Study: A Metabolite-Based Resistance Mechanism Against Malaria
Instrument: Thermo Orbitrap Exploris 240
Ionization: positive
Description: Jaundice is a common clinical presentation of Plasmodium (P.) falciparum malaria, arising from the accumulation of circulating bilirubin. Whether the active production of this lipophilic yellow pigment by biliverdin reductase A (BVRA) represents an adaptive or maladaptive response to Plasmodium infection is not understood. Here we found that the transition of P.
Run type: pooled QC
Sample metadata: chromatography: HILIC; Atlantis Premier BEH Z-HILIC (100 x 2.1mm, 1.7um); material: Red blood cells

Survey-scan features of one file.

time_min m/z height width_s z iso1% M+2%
3.06 862.3118 1.4e5 14 1 62 -
3.06 706.2185 6.4e4 30 1 34 -
3.08 201.1383 1.8e5 17 - - -
3.08 84.0806 1.5e5 33 - - -
3.08 685.1662 5.9e4 28 1 26 -
3.09 269.1256 2.0e5 15 1 17 -
3.09 248.1411 1.9e5 12 1 11 -
3.09 305.1967 1.9e5 16 - - -
3.09 493.2802 7.8e4 10 1 32 -
3.09 246.1867 6.2e4 13 - - -
3.09 291.1334 4.9e4 15 - - -
3.09 352.2324 3.6e4 51 - - -
3.11 285.0995 1.4e5 14 1 19 -
3.11 291.1810 6.9e4 15 - - -
3.11 104.0704 4.9e4 38 - - -
3.11 85.0758 4.9e4 17 - - -
3.12 276.1800 2.0e5 18 1 16 -
3.12 247.1371 1.7e5 17 - - -
3.12 247.1546 7.3e4 13 - - -
3.12 285.1204 6.7e4 26 - - -
3.12 707.2387 5.8e4 33 - - -
3.14 245.1281 2.4e5 15 1 16 23
3.14 194.1172 1.7e5 11 - - -
3.14 61.7863 5.2e4 15 - - -
3.14 261.1229 4.8e4 15 - - -
3.14 249.1472 4.4e4 16 - - -
3.14 306.2001 4.2e4 16 - - -
3.15 185.9831 2.9e5 9 - - -
3.15 249.1508 2.6e5 15 - - -
3.15 247.1522 2.1e5 15 - - -
3.15 247.1328 8.0e4 13 - - -
3.15 247.1571 3.9e4 9 - - -
3.17 172.1329 2.4e5 11 - - -
3.17 319.2837 4.5e4 118 - - -
3.19 111.0914 2.1e5 9 - - -
3.19 174.1486 7.4e4 19 - - -
3.19 200.1641 4.2e4 60 - - -
3.19 146.0598 4.1e4 16 - - -
3.20 84.0806 1.5e5 9 - - -
3.22 61.0476 1.8e5 50 - - -
3.22 60.0806 1.0e5 15 - - -
3.23 218.1308 1.3e5 11 - - -
3.25 240.1016 8.7e4 18 1 20 -
3.25 281.2946 3.9e4 201 - - -
3.26 83.0602 2.7e5 16 1 5 -
3.26 184.1441 5.2e4 36 - - -
3.28 194.1172 1.9e5 6 - - -
3.28 218.1289 1.2e5 8 - - -
3.29 130.1588 2.9e5 17 - - -
3.29 84.0806 1.7e5 4 - - -
3.29 219.1356 1.1e5 17 - - -
3.29 69.0446 6.7e4 23 - - -
3.29 185.1282 6.5e4 20 - - -
3.31 218.1315 2.0e5 16 - - -
3.32 185.9831 3.0e5 5 - - -
3.34 85.0283 4.0e4 15 - - -
3.37 84.0806 1.7e5 86 - - -
3.37 100.1119 1.0e5 14 - - -
3.37 318.1477 3.9e4 18 - - -
3.39 184.9852 2.9e5 37 - - -
3.40 130.1588 2.7e5 9 - - -
3.40 61.0840 6.0e4 13 - - -
3.42 60.0806 2.5e5 17 - - -
3.42 218.1458 2.1e5 10 - - -
3.42 61.0476 1.5e5 23 - - -
3.43 218.1479 5.9e4 14 - - -
3.45 104.1067 3.0e5 3 - - -
3.45 375.3211 1.0e5 47 - - -
3.46 194.1172 1.9e5 11 - - -
3.46 708.5102 8.0e4 53 1 56 -
3.49 374.3007 1.0e5 53 1 23 -
3.51 187.0574 3.9e4 17 - - -
3.56 148.1137 4.3e5 5 - - -
3.56 224.1640 4.0e4 10 - - -
3.59 83.0602 2.5e5 10 1 9 -
3.60 160.1329 5.8e4 16 - - -
3.60 198.1055 4.1e4 9 - - -
3.63 147.1173 1.7e5 23 - - -
3.65 104.1210 9.9e4 9 - - -
3.65 261.1304 6.5e4 19 - - -
3.65 149.1170 4.1e4 23 - - -
3.66 104.0937 1.2e5 6 - - -
3.66 231.1699 1.1e5 21 1 17 -
3.66 277.1043 5.1e4 26 - - -
3.66 104.0878 4.4e4 9 - - -
3.66 104.1246 4.2e4 15 - - -
3.68 284.2062 1.3e5 24 - - -
3.68 104.1213 1.3e5 6 - - -
3.68 104.0952 8.2e4 16 - - -
3.68 279.1334 6.3e4 21 1 23 -
3.68 328.2323 4.0e4 25 - - -
3.71 276.1007 9.1e4 19 - - -
3.74 207.2063 8.8e4 13 - - -
3.74 502.3472 3.6e4 20 - - -
3.77 184.1077 4.1e4 19 - - -
3.79 105.1037 4.0e5 19 1 9 -
3.83 83.0602 2.3e5 12 - - -
3.85 146.1173 5.3e4 19 - - -
3.85 60.0806 4.4e4 6 - - -
3.86 76.0391 3.2e5 23 - - -
